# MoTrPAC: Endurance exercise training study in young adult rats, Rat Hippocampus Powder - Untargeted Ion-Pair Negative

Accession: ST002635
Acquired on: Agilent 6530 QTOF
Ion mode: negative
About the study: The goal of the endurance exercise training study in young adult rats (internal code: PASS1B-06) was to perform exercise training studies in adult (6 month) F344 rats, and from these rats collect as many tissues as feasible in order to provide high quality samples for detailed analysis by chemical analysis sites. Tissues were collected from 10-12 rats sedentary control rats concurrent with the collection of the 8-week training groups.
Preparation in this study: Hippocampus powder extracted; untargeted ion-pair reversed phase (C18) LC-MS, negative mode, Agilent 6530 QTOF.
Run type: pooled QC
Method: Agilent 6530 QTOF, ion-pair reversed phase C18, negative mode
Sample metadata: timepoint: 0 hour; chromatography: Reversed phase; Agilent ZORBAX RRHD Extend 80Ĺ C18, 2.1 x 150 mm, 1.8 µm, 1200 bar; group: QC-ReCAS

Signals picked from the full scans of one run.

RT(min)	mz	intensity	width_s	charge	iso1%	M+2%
1.97	716.961	1.3e3	21	-	-	-
1.97	478.984	1.2e3	14	-	-	-
1.98	141.017	2.7e3	23	-	-	-
1.98	574.954	2.3e3	18	-	-	-
1.98	778.988	1.2e3	9	-	-	-
1.98	469.028	1.0e3	13	-	-	-
1.98	796.961	1.0e3	16	-	-	-
1.98	557.969	8.8e2	22	-	-	-
2.00	381.010	3.2e3	19	-	-	-
2.00	562.987	2.0e3	20	-	-	-
2.00	558.967	2.0e3	18	-	-	-
2.00	545.016	2.0e3	18	-	-	-
2.00	598.957	1.4e3	20	1	51	-
2.00	627.016	1.4e3	17	-	-	-
2.00	387.026	1.3e3	5	-	-	-
2.00	534.926	1.3e3	15	-	-	-
2.00	414.977	1.1e3	9	-	-	-
2.00	496.971	8.8e2	8	-	-	-
2.02	474.968	2.5e3	22	-	-	-
2.02	397.005	2.1e3	10	-	-	-
2.02	510.933	1.2e3	22	-	-	-
2.02	652.927	1.2e3	19	-	-	-
2.02	616.916	1.1e3	7	-	-	-
2.02	854.909	1.1e3	7	-	-	-
2.02	545.983	1.0e3	9	-	-	-
2.02	632.895	9.6e2	12	-	-	-
2.02	596.957	9.2e2	16	-	-	-
2.03	299.006	2.2e3	19	-	-	-
2.03	398.982	2.1e3	20	-	-	-
2.03	639.971	1.1e3	9	-	-	-
2.05	556.972	3.6e3	20	-	-	-
2.05	656.950	2.0e3	18	-	-	-
2.05	592.937	1.8e3	10	-	-	-
2.05	392.967	1.6e3	18	-	-	-
2.05	632.958	1.5e3	18	-	-	-
2.05	580.988	1.5e3	21	-	-	-
2.05	479.007	1.4e3	7	-	-	-
2.05	490.960	1.3e3	10	-	-	-
2.05	572.955	1.3e3	8	-	-	-
2.05	644.986	1.2e3	20	-	-	-
2.05	550.888	9.8e2	15	-	-	-
2.05	621.958	9.3e2	27	-	-	-
2.07	480.986	3.4e3	22	-	-	-
2.07	374.993	2.6e3	19	-	-	-
2.07	234.975	2.3e3	19	-	-	-
2.07	498.983	2.3e3	16	-	-	-
2.07	516.953	1.8e3	18	-	-	-
2.07	714.959	1.8e3	15	1	36	-
2.07	482.983	1.7e3	26	-	-	-
2.07	135.031	1.7e3	12	-	-	-
2.07	422.998	1.6e3	13	-	-	-
2.07	492.957	1.5e3	11	-	-	-
2.07	476.963	1.4e3	18	-	-	-
2.07	564.984	1.3e3	13	-	-	-
2.07	734.929	1.1e3	11	-	-	-
2.07	694.907	1.1e3	9	-	-	-
2.07	680.961	1.0e3	19	-	-	-
2.07	672.938	9.7e2	12	-	-	-
2.07	650.932	9.1e2	11	-	-	-
2.07	563.984	8.9e2	7	-	-	-
2.07	534.916	8.8e2	20	-	-	-
2.08	538.999	2.9e3	19	-	-	-
2.08	392.963	1.7e3	14	-	-	-
2.08	674.943	1.3e3	8	-	-	-
2.08	703.003	1.3e3	23	-	-	-
2.08	492.949	1.3e3	8	-	-	-
2.08	416.977	1.2e3	14	-	-	-
2.08	654.951	1.2e3	9	-	-	-
2.08	662.989	1.1e3	13	-	-	-
2.08	814.936	1.1e3	17	-	-	-
2.08	718.962	1.0e3	12	-	-	-
2.08	590.938	9.1e2	10	-	-	-
2.08	709.020	9.0e2	8	-	-	-
2.10	576.941	1.7e3	19	-	-	-
2.10	722.971	9.4e2	19	-	-	-
2.15	524.042	1.1e3	10	-	-	-
2.16	338.056	2.9e3	7	-	-	-
2.16	360.129	2.0e3	8	-	-	-
2.16	420.059	1.6e3	11	-	-	-
2.16	442.041	1.5e3	7	-	-	-
2.16	208.985	1.4e3	42	-	-	-
2.16	143.992	9.8e2	6	-	-	-
2.16	460.014	9.0e2	8	-	-	-
2.18	491.133	2.2e3	8	-	-	-
2.18	333.143	2.1e3	8	-	-	-
2.18	327.061	1.6e3	4	-	-	-
2.18	179.057	1.3e3	7	-	-	-
2.18	562.207	1.2e3	6	-	-	-
2.18	473.062	9.4e2	11	-	-	-
2.20	409.129	2.7e3	8	-	-	-
2.20	486.222	1.4e3	7	-	-	-
2.20	189.096	1.4e3	5	-	-	-
2.20	218.112	1.2e3	7	-	-	-
2.20	536.204	1.1e3	5	-	-	-
2.20	612.191	1.1e3	6	-	-	-
2.20	586.189	1.1e3	4	-	-	-
2.20	429.097	9.4e2	7	-	-	-
2.20	509.104	9.2e2	9	-	-	-
2.21	415.148	2.0e3	9	-	-	-
2.21	568.226	1.9e3	5	-	-	-
2.21	459.111	1.4e3	9	-	-	-
2.21	573.135	1.3e3	8	-	-	-
2.21	325.042	1.3e3	7	-	-	-
2.21	574.242	1.2e3	6	-	-	-
2.21	617.103	1.0e3	11	-	-	-
2.21	298.022	9.3e2	5	-	-	-
2.23	250.950	1.6e3	3	-	-	-
2.23	518.247	1.4e3	4	-	-	-
2.23	271.003	1.1e3	16	-	-	-
2.23	545.029	1.1e3	10	-	-	-
2.23	836.015	9.8e2	8	-	-	-
2.30	638.978	1.2e3	7	-	-	-
2.31	588.020	9.1e2	5	-	-	-
2.33	528.068	1.5e3	23	-	-	-
2.33	728.019	8.9e2	14	-	-	-
2.35	540.105	1.5e3	15	-	-	-
2.35	723.131	1.3e3	9	-	-	-
2.35	716.066	9.6e2	10	-	-	-
2.36	212.090	2.8e3	11	-	-	-
2.36	628.044	2.1e3	24	-	-	-
2.36	446.066	1.6e3	13	-	-	-
2.36	688.183	1.5e3	7	-	-	-
2.36	781.111	1.3e3	9	-	-	-
2.36	753.061	9.2e2	11	-	-	-
2.38	529.176	2.9e3	11	-	-	-
2.38	524.266	2.5e3	9	-	-	-
2.38	618.222	2.2e3	7	-	-	-
2.38	453.192	2.1e3	7	-	-	-
2.38	612.199	1.9e3	8	-	-	-
2.38	478.143	1.9e3	8	-	-	-
2.38	368.077	1.9e3	11	-	-	-
2.38	388.052	1.7e3	22	-	-	-
2.38	699.115	1.7e3	11	1	56	-
2.38	765.278	1.5e3	5	-	-	-
2.38	576.159	1.5e3	6	-	-	-
2.38	143.992	1.5e3	22	-	-	-
2.38	430.077	1.3e3	10	-	-	-
2.38	136.108	1.3e3	7	-	-	-
2.38	787.139	1.2e3	13	-	-	-
2.38	665.157	1.1e3	6	-	-	-
2.38	698.104	1.1e3	7	-	-	-
2.38	570.061	1.1e3	12	-	-	-
2.38	692.076	1.0e3	10	-	-	-
2.38	641.111	1.0e3	7	-	-	-
2.38	629.039	9.6e2	9	-	-	-
2.38	718.217	9.5e2	7	-	-	-
2.38	430.162	9.4e2	6	-	-	-
2.40	512.227	3.7e3	6	-	-	-
2.40	289.184	3.6e3	7	-	-	-
2.40	130.088	3.5e3	11	-	-	-
2.40	541.129	3.5e3	8	-	-	-
2.40	452.083	3.2e3	21	-	-	-
2.40	523.157	3.0e3	10	-	-	-
2.40	600.250	3.0e3	8	-	-	-
2.40	277.084	2.7e3	8	-	-	-
2.40	370.080	2.6e3	23	-	-	-
2.40	465.146	2.5e3	6	-	-	-
2.40	595.339	2.3e3	5	-	-	-
2.40	623.133	2.2e3	12	-	-	-
2.40	676.234	1.9e3	8	-	-	-
2.40	694.206	1.9e3	7	-	-	-
2.40	682.253	1.8e3	8	-	-	-
2.40	454.215	1.8e3	5	-	-	-
2.40	583.301	1.8e3	4	-	-	-
2.40	377.122	1.7e3	8	-	-	-
2.40	665.303	1.7e3	5	-	-	-
2.40	700.226	1.6e3	5	-	-	-
2.40	464.038	1.6e3	18	-	-	-
2.40	549.216	1.4e3	7	-	-	-
2.40	261.978	1.4e3	20	-	-	-
2.40	402.159	1.3e3	9	-	-	-
2.40	517.139	1.2e3	16	-	-	-
2.40	771.296	1.2e3	4	-	-	-
2.40	564.181	1.1e3	5	-	-	-
2.40	306.049	1.1e3	6	-	-	-
2.40	683.271	1.1e3	5	-	-	-
2.40	542.241	1.0e3	5	-	-	-
2.40	614.201	9.5e2	4	-	-	-
2.40	696.203	9.5e2	6	-	-	-
2.41	430.223	3.2e3	7	-	-	-
2.41	288.077	3.1e3	8	-	-	-
2.41	459.125	2.9e3	8	-	-	-
2.41	594.230	2.8e3	8	1	38	-
2.41	589.319	2.8e3	6	-	-	-
2.41	117.929	2.7e3	12	-	-	-
2.41	132.924	2.3e3	7	-	-	-
2.41	536.219	2.2e3	6	-	-	-
2.41	423.083	2.1e3	8	-	-	-
2.41	376.099	2.0e3	23	-	-	-
2.41	530.199	2.0e3	8	-	-	-
2.41	546.040	1.9e3	14	-	-	-
2.41	631.218	1.8e3	6	-	-	-
2.41	543.128	1.8e3	11	-	-	-
2.41	776.207	1.8e3	7	1	49	-
2.41	547.149	1.7e3	10	-	-	-
2.41	625.199	1.6e3	8	-	-	-
2.41	599.142	1.6e3	9	-	-	-
2.41	705.136	1.6e3	20	-	-	-
2.41	606.269	1.6e3	8	-	-	-
2.41	535.108	1.6e3	6	-	-	-
